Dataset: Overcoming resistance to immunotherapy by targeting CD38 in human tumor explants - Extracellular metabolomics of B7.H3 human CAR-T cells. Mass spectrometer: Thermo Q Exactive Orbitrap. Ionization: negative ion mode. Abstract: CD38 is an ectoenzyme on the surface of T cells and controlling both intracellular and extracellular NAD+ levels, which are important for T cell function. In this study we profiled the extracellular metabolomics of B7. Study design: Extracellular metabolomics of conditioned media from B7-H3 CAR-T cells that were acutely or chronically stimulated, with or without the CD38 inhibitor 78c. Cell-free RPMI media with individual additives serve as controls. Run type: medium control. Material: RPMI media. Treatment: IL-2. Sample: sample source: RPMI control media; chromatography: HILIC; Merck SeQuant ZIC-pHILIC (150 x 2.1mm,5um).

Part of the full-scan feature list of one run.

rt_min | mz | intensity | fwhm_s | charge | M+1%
11.81 | 154.947 | 7.9e5 | 49 | - | -
11.81 | 173.957 | 2.6e5 | 48 | - | -
11.83 | 232.924 | 6.4e5 | 36 | - | -
11.83 | 305.051 | 3.5e5 | 35 | - | -
11.85 | 390.981 | 1.6e6 | 11 | 1 | 15
11.85 | 187.024 | 8.7e5 | 15 | 1 | 9
11.85 | 389.985 | 4.0e5 | 11 | - | -
11.85 | 308.154 | 3.8e5 | 26 | - | -
11.87 | 312.007 | 1.4e6 | 10 | - | -
11.87 | 263.040 | 3.5e5 | 35 | - | -
11.87 | 236.023 | 3.5e5 | 10 | - | -
11.87 | 204.014 | 2.5e5 | 13 | - | -
11.95 | 617.153 | 1.6e6 | 11 | 1 | 22
11.95 | 262.953 | 6.3e5 | 13 | - | -
11.95 | 305.062 | 5.0e5 | 11 | 1 | 15
11.95 | 340.930 | 3.8e5 | 13 | 1 | 17
11.97 | 308.072 | 5.0e5 | 12 | - | -
11.99 | 228.920 | 3.3e5 | 11 | - | -
12.01 | 220.939 | 2.4e6 | 7 | 1 | 3
12.01 | 287.953 | 2.4e6 | 12 | - | -
12.01 | 200.965 | 2.2e6 | 8 | 1 | 5
12.01 | 110.970 | 1.3e6 | 8 | - | -
12.01 | 290.946 | 7.8e5 | 11 | - | -
12.01 | 132.995 | 7.0e5 | 10 | - | -
12.01 | 148.954 | 6.1e5 | 8 | - | -
12.01 | 312.942 | 4.8e5 | 7 | - | -
12.01 | 365.930 | 4.5e5 | 12 | - | -
12.01 | 128.968 | 3.5e5 | 10 | 1 | 11
12.01 | 298.916 | 3.4e5 | 8 | - | -
12.01 | 186.965 | 3.4e5 | 10 | - | -
12.01 | 314.945 | 2.8e5 | 12 | - | -
12.01 | 424.919 | 2.5e5 | 6 | - | -
12.03 | 270.938 | 2.5e6 | 13 | - | -
12.03 | 209.975 | 1.6e6 | 12 | - | -
12.03 | 366.927 | 1.5e6 | 12 | 1 | 17
12.03 | 289.948 | 1.0e6 | 12 | 1 | 16
12.03 | 96.959 | 8.2e5 | 6 | - | -
12.03 | 198.954 | 7.3e5 | 56 | - | -
12.03 | 348.916 | 4.6e5 | 14 | 1 | 22
12.03 | 138.987 | 4.5e5 | 13 | - | -
12.03 | 211.971 | 4.3e5 | 10 | - | -
12.03 | 192.961 | 2.9e5 | 10 | - | -
12.03 | 271.938 | 2.8e5 | 13 | 1 | 26
12.05 | 269.942 | 6.4e5 | 14 | - | -
12.07 | 208.937 | 5.3e5 | 5 | - | -
12.07 | 88.991 | 3.7e5 | 7 | - | -
12.11 | 218.944 | 3.3e5 | 6 | - | -
12.11 | 272.918 | 2.8e5 | 5 | - | -
12.13 | 252.914 | 2.5e6 | 8 | - | -
12.13 | 113.024 | 2.0e6 | 98 | - | -
12.13 | 293.051 | 1.8e6 | 14 | 1 | 12
12.13 | 217.035 | 1.6e6 | 15 | 1 | 10
12.13 | 456.807 | 5.7e5 | 18 | - | -
12.13 | 330.891 | 3.0e5 | 9 | - | -
12.13 | 253.913 | 2.7e5 | 8 | 1 | 26
12.15 | 204.998 | 7.0e5 | 9 | - | -
12.15 | 133.014 | 6.4e5 | 18 | - | -
12.15 | 304.981 | 4.7e5 | 8 | - | -
12.15 | 302.966 | 4.2e5 | 8 | - | -
12.15 | 290.087 | 3.2e5 | 24 | - | -
12.17 | 293.175 | 2.3e6 | 176 | 1 | 20
12.17 | 232.883 | 8.8e5 | 14 | - | -
12.17 | 292.894 | 7.1e5 | 11 | - | -
12.17 | 314.876 | 6.9e5 | 12 | - | -
12.17 | 254.894 | 6.1e5 | 9 | - | -
12.17 | 134.916 | 4.1e5 | 11 | - | -
12.17 | 280.890 | 3.8e5 | 9 | - | -
12.17 | 176.933 | 3.8e5 | 8 | - | -
12.17 | 175.937 | 3.7e5 | 11 | - | -
12.17 | 236.105 | 3.4e5 | 81 | - | -
12.19 | 351.037 | 2.6e6 | 8 | 1 | 14
12.19 | 176.916 | 1.5e6 | 9 | - | -
12.19 | 195.926 | 1.4e6 | 8 | - | -
12.19 | 391.018 | 1.4e6 | 11 | 1 | 13
12.19 | 268.997 | 1.0e6 | 9 | 1 | 8
12.19 | 236.883 | 7.8e5 | 9 | - | -
12.19 | 84.009 | 7.0e5 | 63 | - | -
12.19 | 350.041 | 6.2e5 | 8 | - | -
12.19 | 275.040 | 5.0e5 | 11 | - | -
12.19 | 333.026 | 3.4e5 | 9 | - | -
12.19 | 276.875 | 2.7e5 | 11 | - | -
12.19 | 136.940 | 2.5e5 | 15 | - | -
12.21 | 138.970 | 1.9e6 | 9 | - | -
12.21 | 97.959 | 1.2e6 | 11 | - | -
12.21 | 218.905 | 1.0e6 | 14 | - | -
12.21 | 272.040 | 4.3e5 | 11 | - | -
12.21 | 168.981 | 2.9e5 | 7 | - | -
12.21 | 338.854 | 2.9e5 | 14 | - | -
12.21 | 409.042 | 2.4e5 | 14 | - | -
12.23 | 288.986 | 1.5e6 | 12 | - | -
12.23 | 314.863 | 1.0e6 | 12 | 1 | 14
12.23 | 196.885 | 3.5e5 | 13 | - | -
12.23 | 434.825 | 3.1e5 | 14 | - | -
12.23 | 352.832 | 3.1e5 | 18 | - | -
12.27 | 336.858 | 1.8e6 | 15 | - | -
12.27 | 191.028 | 9.8e5 | 14 | - | -
12.27 | 212.989 | 6.8e5 | 13 | 1 | 18
12.27 | 296.972 | 4.7e5 | 9 | - | -
12.27 | 434.812 | 3.7e5 | 13 | - | -
12.27 | 310.956 | 3.0e5 | 9 | - | -
12.27 | 191.005 | 2.8e5 | 11 | - | -
12.27 | 191.089 | 2.5e5 | 13 | - | -
12.29 | 391.032 | 6.7e5 | 9 | 1 | 15
12.29 | 217.016 | 5.1e5 | 13 | - | -
12.29 | 202.072 | 3.3e5 | 15 | - | -
12.31 | 293.996 | 1.7e6 | 13 | - | -
12.31 | 96.977 | 4.8e5 | 5 | - | -
12.33 | 272.077 | 1.4e6 | 20 | 1 | 14
12.33 | 230.999 | 5.5e5 | 13 | - | -
12.33 | 238.891 | 2.4e5 | 9 | - | -
12.35 | 218.944 | 5.3e5 | 7 | - | -
12.35 | 191.031 | 4.1e5 | 13 | - | -
12.35 | 310.968 | 2.4e5 | 12 | - | -
12.37 | 89.024 | 2.1e6 | 21 | - | -
12.37 | 237.124 | 1.2e6 | 150 | - | -
12.37 | 87.009 | 1.1e6 | 50 | - | -
12.37 | 371.974 | 7.5e5 | 8 | - | -
12.37 | 98.967 | 4.7e5 | 118 | - | -
12.37 | 158.934 | 2.4e5 | 8 | - | -
12.39 | 205.035 | 5.1e5 | 11 | - | -
12.39 | 170.993 | 3.3e5 | 14 | - | -
12.41 | 175.024 | 6.4e5 | 12 | - | -
12.41 | 207.014 | 5.2e5 | 12 | - | -
12.41 | 137.024 | 4.3e5 | 19 | - | -
12.41 | 310.988 | 4.1e5 | 9 | - | -
12.41 | 177.004 | 3.8e5 | 19 | - | -
12.41 | 116.071 | 2.7e5 | 201 | - | -
12.43 | 387.057 | 2.7e5 | 16 | - | -
12.48 | 321.046 | 1.6e6 | 12 | 1 | 14
12.48 | 259.045 | 6.5e5 | 15 | 1 | 12
12.48 | 277.056 | 4.4e5 | 14 | 1 | 11
12.48 | 365.035 | 4.0e5 | 12 | 1 | 14
12.54 | 380.052 | 1.1e6 | 19 | - | -
12.54 | 261.025 | 6.2e5 | 14 | 1 | 13
12.56 | 103.003 | 6.5e5 | 15 | - | -
12.58 | 285.154 | 4.6e5 | 15 | - | -
12.58 | 305.047 | 3.7e5 | 19 | - | -
12.60 | 317.062 | 9.5e5 | 13 | 1 | 12
12.62 | 362.041 | 8.9e5 | 24 | - | -
12.64 | 351.037 | 3.5e5 | 19 | - | -
12.72 | 311.001 | 2.8e5 | 13 | - | -
12.74 | 208.934 | 1.3e6 | 40 | - | -
12.74 | 210.931 | 5.4e5 | 39 | - | -
12.74 | 335.062 | 3.0e5 | 50 | - | -
12.76 | 89.024 | 1.7e6 | 52 | - | -
12.76 | 319.030 | 1.2e6 | 13 | 1 | 13
12.76 | 100.985 | 8.0e5 | 148 | - | -
12.76 | 286.911 | 4.9e5 | 30 | - | -
12.76 | 333.046 | 4.8e5 | 26 | - | -
12.80 | 313.004 | 3.6e5 | 45 | - | -
12.82 | 159.114 | 6.1e5 | 15 | 1 | 8
12.84 | 336.898 | 4.5e5 | 50 | - | -
12.84 | 390.981 | 2.5e5 | 30 | - | -
12.86 | 174.947 | 5.3e5 | 32 | - | -
12.86 | 281.051 | 2.7e5 | 11 | - | -
12.86 | 252.924 | 2.5e5 | 17 | - | -
12.92 | 147.030 | 2.3e6 | 17 | 1 | 6
12.96 | 427.053 | 2.4e6 | 14 | 1 | 15
12.96 | 426.057 | 6.2e5 | 14 | - | -
12.98 | 96.969 | 1.8e6 | 45 | - | -
12.98 | 238.967 | 2.6e5 | 23 | - | -
13.04 | 261.025 | 1.0e6 | 20 | 1 | 11
13.04 | 117.019 | 3.1e5 | 8 | - | -
13.08 | 409.043 | 9.0e5 | 23 | 1 | 14
13.12 | 379.032 | 8.0e5 | 19 | 1 | 13
13.14 | 397.043 | 8.9e5 | 24 | - | -
13.14 | 477.069 | 3.4e5 | 13 | 1 | 21
13.14 | 378.036 | 2.6e5 | 15 | - | -
13.18 | 381.031 | 6.8e5 | 12 | 1 | 13
13.18 | 117.986 | 5.8e5 | 23 | - | -
13.18 | 115.999 | 2.6e5 | 24 | - | -
13.20 | 117.019 | 3.1e5 | 6 | - | -
13.24 | 131.082 | 8.0e5 | 14 | - | -
13.26 | 276.931 | 3.6e5 | 86 | - | -
13.26 | 162.960 | 2.8e5 | 73 | - | -
13.30 | 240.053 | 4.0e5 | 11 | - | -
13.30 | 298.913 | 3.4e5 | 79 | - | -
13.31 | 323.146 | 4.8e5 | 16 | 1 | 13
13.31 | 485.198 | 3.4e5 | 18 | 1 | 24
13.33 | 194.905 | 2.1e6 | 43 | - | -
13.33 | 96.977 | 6.8e5 | 76 | - | -
13.33 | 272.883 | 4.3e5 | 54 | - | -
13.33 | 195.905 | 3.4e5 | 42 | - | -
13.33 | 94.993 | 2.4e5 | 15 | - | -
13.35 | 231.014 | 4.5e5 | 13 | 1 | 13
13.35 | 159.030 | 4.4e5 | 15 | - | -
13.35 | 321.046 | 2.7e5 | 13 | - | -
13.43 | 95.980 | 9.7e5 | 9 | - | -
13.43 | 94.993 | 2.6e5 | 6 | - | -
13.43 | 204.998 | 2.4e5 | 18 | - | -
13.45 | 161.009 | 3.4e5 | 58 | - | -
13.47 | 245.030 | 2.7e5 | 14 | - | -
13.49 | 265.056 | 3.9e5 | 20 | - | -
13.51 | 313.185 | 1.9e6 | 21 | 1 | 13
13.51 | 185.090 | 8.1e5 | 20 | 1 | 9
13.51 | 130.087 | 7.3e5 | 22 | - | -
13.51 | 298.056 | 4.9e5 | 13 | 1 | 17
13.51 | 291.054 | 2.6e5 | 22 | - | -
13.51 | 321.059 | 2.3e5 | 15 | - | -
13.53 | 347.025 | 2.3e6 | 15 | 1 | 14
13.53 | 320.062 | 3.2e5 | 26 | 1 | 20
13.55 | 153.112 | 2.5e6 | 16 | - | -
13.55 | 142.998 | 1.1e6 | 14 | 1 | 6
13.55 | 124.988 | 4.7e5 | 13 | - | -
13.57 | 145.092 | 3.7e5 | 17 | - | -
13.57 | 140.983 | 3.6e5 | 15 | - | -
13.59 | 145.093 | 2.8e5 | 8 | - | -
13.61 | 95.980 | 9.9e5 | 14 | - | -
13.65 | 96.977 | 6.8e5 | 41 | - | -
13.67 | 130.087 | 7.2e5 | 15 | - | -
13.67 | 217.035 | 3.9e5 | 12 | 1 | 10
13.68 | 233.030 | 3.2e5 | 12 | - | -
13.70 | 258.920 | 7.1e5 | 91 | - | -
13.72 | 127.003 | 1.5e6 | 12 | 1 | 7
13.76 | 116.928 | 7.9e5 | 47 | - | -
13.76 | 341.191 | 6.0e5 | 8 | 1 | 10
13.76 | 115.003 | 4.8e5 | 15 | - | -
13.76 | 94.993 | 2.9e5 | 15 | - | -
13.78 | 232.924 | 1.3e6 | 43 | - | -
13.78 | 235.078 | 5.4e5 | 12 | - | -
13.78 | 117.019 | 3.8e5 | 116 | - | -
13.78 | 301.050 | 2.5e5 | 8 | 1 | 22
13.80 | 96.969 | 1.5e6 | 10 | - | -
13.80 | 293.063 | 2.8e5 | 12 | - | -
13.82 | 129.019 | 7.4e5 | 76 | - | -
13.84 | 126.056 | 8.6e5 | 67 | - | -
13.84 | 391.179 | 5.4e5 | 9 | - | -
13.84 | 155.947 | 2.4e5 | 42 | - | -
13.90 | 113.024 | 1.3e6 | 65 | - | -
13.92 | 739.404 | 2.6e5 | 31 | 1 | 40
13.94 | 370.202 | 7.1e5 | 35 | - | -
13.96 | 130.087 | 8.2e5 | 30 | - | -
13.96 | 173.079 | 3.1e5 | 12 | - | -
13.96 | 173.127 | 2.9e5 | 9 | - | -
13.97 | 76.970 | 1.3e6 | 117 | - | -
13.97 | 173.042 | 4.6e5 | 7 | - | -
13.97 | 173.091 | 3.8e5 | 13 | - | -
13.97 | 271.080 | 3.1e5 | 30 | - | -
13.97 | 196.089 | 2.9e5 | 35 | - | -
13.99 | 173.096 | 2.3e6 | 8 | - | -
13.99 | 128.035 | 1.7e6 | 20 | - | -
13.99 | 173.093 | 7.7e5 | 8 | - | -
13.99 | 131.077 | 4.8e5 | 9 | - | -
13.99 | 557.304 | 4.6e5 | 21 | 1 | 32
13.99 | 173.078 | 4.6e5 | 10 | - | -
13.99 | 132.079 | 4.5e5 | 18 | - | -
13.99 | 347.069 | 4.1e5 | 35 | - | -
13.99 | 383.192 | 3.5e5 | 21 | 1 | 39
13.99 | 93.034 | 2.5e5 | 25 | - | -
14.01 | 178.059 | 1.2e6 | 40 | 1 | 8
14.01 | 543.309 | 7.4e5 | 29 | 1 | 23
14.01 | 891.535 | 5.1e5 | 22 | 1 | 38
14.01 | 251.093 | 4.0e5 | 23 | - | -
14.01 | 209.081 | 3.3e5 | 18 | - | -
14.03 | 869.554 | 1.0e6 | 17 | 1 | 48
14.03 | 531.335 | 5.2e5 | 18 | - | -
14.03 | 385.172 | 5.0e5 | 32 | 1 | 12
14.03 | 705.449 | 3.2e5 | 18 | - | -
14.03 | 357.224 | 2.7e5 | 17 | - | -
14.03 | 77.274 | 2.6e5 | 18 | - | -
14.05 | 89.024 | 1.4e6 | 35 | - | -
14.05 | 211.060 | 4.8e5 | 37 | - | -
14.05 | 169.098 | 4.7e5 | 33 | - | -
14.05 | 445.192 | 2.8e5 | 29 | - | -
14.07 | 717.423 | 1.1e6 | 25 | - | -
14.07 | 173.166 | 5.4e5 | 11 | - | -
14.07 | 131.077 | 4.2e5 | 13 | - | -
14.07 | 173.116 | 4.0e5 | 18 | - | -
14.07 | 164.056 | 3.6e5 | 49 | - | -
14.09 | 173.110 | 1.5e6 | 18 | - | -
14.09 | 131.087 | 4.8e5 | 21 | - | -
14.09 | 138.093 | 4.7e5 | 16 | - | -
14.11 | 619.305 | 3.7e5 | 29 | - | -
14.13 | 718.426 | 3.2e5 | 27 | 1 | 21
14.13 | 142.051 | 3.2e5 | 23 | - | -
14.17 | 154.062 | 6.7e5 | 42 | - | -
14.22 | 128.035 | 1.4e6 | 35 | - | -
14.24 | 96.969 | 1.2e6 | 127 | - | -
14.24 | 565.292 | 7.2e5 | 16 | - | -
14.24 | 94.993 | 3.2e5 | 7 | - | -
14.28 | 174.954 | 6.4e5 | 63 | - | -
14.30 | 391.179 | 5.6e5 | 17 | 1 | 12
14.30 | 155.947 | 2.6e5 | 39 | - | -
14.32 | 116.928 | 1.5e6 | 7 | - | -
14.32 | 173.957 | 9.6e5 | 68 | 1 | 16
14.36 | 130.087 | 5.6e5 | 5 | - | -
14.38 | 235.078 | 5.8e5 | 20 | 1 | 7
14.38 | 233.924 | 2.8e5 | 87 | - | -
14.40 | 232.924 | 1.8e6 | 187 | - | -
14.40 | 89.024 | 1.2e6 | 65 | - | -
14.40 | 313.930 | 2.5e5 | 13 | - | -
14.40 | 235.953 | 2.5e5 | 16 | - | -
14.42 | 130.087 | 6.3e5 | 100 | - | -
14.42 | 301.050 | 2.8e5 | 22 | - | -
14.44 | 187.120 | 1.1e6 | 19 | - | -
14.44 | 232.976 | 3.7e5 | 12 | - | -
14.44 | 94.993 | 3.5e5 | 28 | - | -
14.44 | 210.931 | 3.5e5 | 165 | - | -
14.44 | 286.911 | 3.2e5 | 60 | - | -
14.44 | 259.009 | 2.6e5 | 12 | - | -
14.50 | 208.934 | 8.4e5 | 166 | - | -
14.52 | 347.025 | 1.5e6 | 15 | 1 | 14
14.54 | 272.992 | 3.3e5 | 18 | - | -
14.54 | 216.998 | 2.4e5 | 11 | - | -
14.61 | 116.983 | 3.1e5 | 69 | - | -
14.65 | 333.046 | 3.0e5 | 41 | 1 | 15
14.67 | 95.980 | 8.9e5 | 41 | - | -
14.67 | 258.920 | 8.1e5 | 177 | - | -
14.69 | 198.954 | 8.7e5 | 304 | - | -
14.69 | 313.003 | 2.5e5 | 111 | - | -
14.71 | 192.911 | 9.6e5 | 111 | - | -
14.71 | 175.024 | 4.4e5 | 5 | - | -
14.73 | 116.928 | 2.5e6 | 49 | - | -
14.73 | 273.882 | 1.5e6 | 112 | 1 | 7
14.73 | 274.880 | 6.9e5 | 100 | - | -
14.75 | 350.860 | 1.4e6 | 122 | - | -
14.75 | 435.045 | 9.6e5 | 13 | 1 | 14
14.75 | 196.903 | 9.4e5 | 46 | - | -
14.75 | 270.888 | 3.7e5 | 100 | - | -
14.75 | 117.928 | 3.0e5 | 40 | - | -
14.79 | 428.837 | 2.7e5 | 123 | - | -
14.81 | 94.993 | 3.2e5 | 6 | - | -
14.87 | 149.009 | 8.3e5 | 11 | 1 | 7
14.87 | 113.024 | 7.2e5 | 153 | - | -
14.87 | 351.860 | 3.9e5 | 117 | - | -
14.95 | 118.998 | 2.5e5 | 13 | - | -
15.01 | 101.024 | 2.0e6 | 21 | - | -
15.01 | 100.985 | 8.5e5 | 117 | - | -
15.03 | 114.933 | 3.1e5 | 11 | - | -
15.10 | 174.947 | 2.6e5 | 99 | - | -
15.20 | 96.977 | 5.7e5 | 46 | - | -
15.20 | 299.062 | 2.7e5 | 22 | - | -
15.30 | 95.980 | 7.8e5 | 15 | - | -
15.32 | 298.913 | 4.3e5 | 173 | - | -
15.34 | 414.875 | 2.6e5 | 95 | - | -
15.36 | 184.000 | 4.6e5 | 15 | - | -
15.42 | 336.898 | 7.6e5 | 128 | - | -
15.42 | 260.873 | 2.9e5 | 20 | - | -
15.44 | 238.891 | 1.4e6 | 20 | - | -
15.44 | 252.924 | 2.8e5 | 87 | - | -
15.44 | 396.865 | 2.8e5 | 81 | - | -
15.44 | 390.981 | 2.7e5 | 124 | - | -
15.44 | 372.970 | 2.6e5 | 107 | - | -
15.46 | 135.945 | 1.4e6 | 61 | - | -
15.48 | 101.024 | 1.7e6 | 19 | - | -
15.52 | 276.931 | 4.6e5 | 173 | - | -
15.54 | 197.957 | 2.5e5 | 196 | - | -
15.58 | 89.024 | 1.0e6 | 25 | - | -
15.58 | 137.940 | 5.6e5 | 73 | - | -
15.58 | 474.842 | 3.0e5 | 97 | - | -
15.73 | 101.024 | 1.7e6 | 13 | - | -
15.77 | 94.993 | 4.7e5 | 17 | - | -
15.77 | 242.961 | 2.9e5 | 200 | - | -
15.83 | 95.980 | 8.1e5 | 52 | - | -
15.83 | 96.977 | 5.4e5 | 13 | - | -
15.83 | 292.891 | 4.7e5 | 163 | - | -
16.01 | 467.141 | 2.4e5 | 159 | - | -
16.03 | 94.993 | 4.9e5 | 13 | - | -
16.09 | 406.902 | 1.1e6 | 135 | 1 | 21
16.11 | 135.945 | 1.3e6 | 40 | - | -
16.11 | 484.879 | 5.0e5 | 125 | - | -
16.15 | 170.997 | 3.2e5 | 168 | - | -
16.15 | 220.936 | 2.5e5 | 178 | - | -
16.17 | 101.024 | 1.5e6 | 25 | - | -
16.17 | 89.024 | 9.4e5 | 40 | - | -
16.17 | 96.977 | 5.1e5 | 13 | - | -
16.17 | 310.902 | 4.7e5 | 154 | - | -
16.19 | 96.969 | 8.4e5 | 69 | - | -
16.19 | 130.087 | 5.2e5 | 9 | - | -
16.25 | 96.977 | 5.1e5 | 26 | - | -
16.35 | 328.925 | 5.6e5 | 171 | - | -
16.39 | 130.087 | 4.9e5 | 35 | - | -
16.39 | 91.022 | 4.1e5 | 20 | - | -
16.43 | 314.886 | 2.4e5 | 164 | - | -
16.45 | 95.980 | 7.6e5 | 71 | - | -
16.45 | 250.947 | 3.9e5 | 162 | - | -
16.55 | 270.007 | 5.7e5 | 18 | - | -
16.68 | 91.022 | 4.0e5 | 18 | - | -
16.72 | 100.985 | 1.0e6 | 42 | - | -
16.88 | 89.024 | 8.3e5 | 11 | - | -
16.92 | 96.977 | 4.3e5 | 5 | - | -
16.96 | 91.022 | 3.9e5 | 5 | - | -
17.00 | 116.928 | 1.3e6 | 14 | - | -
17.00 | 89.024 | 7.9e5 | 7 | - | -
17.00 | 130.087 | 4.6e5 | 48 | - | -
17.00 | 172.970 | 4.1e5 | 186 | - | -
17.00 | 320.895 | 3.0e5 | 171 | - | -
17.00 | 154.959 | 2.5e5 | 186 | - | -
17.08 | 128.035 | 8.2e5 | 34 | - | -
17.18 | 89.024 | 7.6e5 | 17 | - | -
17.20 | 116.928 | 1.3e6 | 5 | - | -
17.20 | 313.930 | 2.5e5 | 27 | - | -
17.44 | 96.977 | 5.1e5 | 18 | - | -
17.46 | 171.012 | 3.8e5 | 6 | - | -
17.48 | 200.957 | 3.8e5 | 16 | - | -
17.48 | 310.877 | 3.3e5 | 38 | - | -
17.48 | 204.913 | 2.7e5 | 76 | - | -
17.50 | 240.949 | 2.5e5 | 6 | - | -
17.52 | 350.869 | 3.8e5 | 8 | - | -
17.52 | 416.841 | 3.7e5 | 16 | - | -
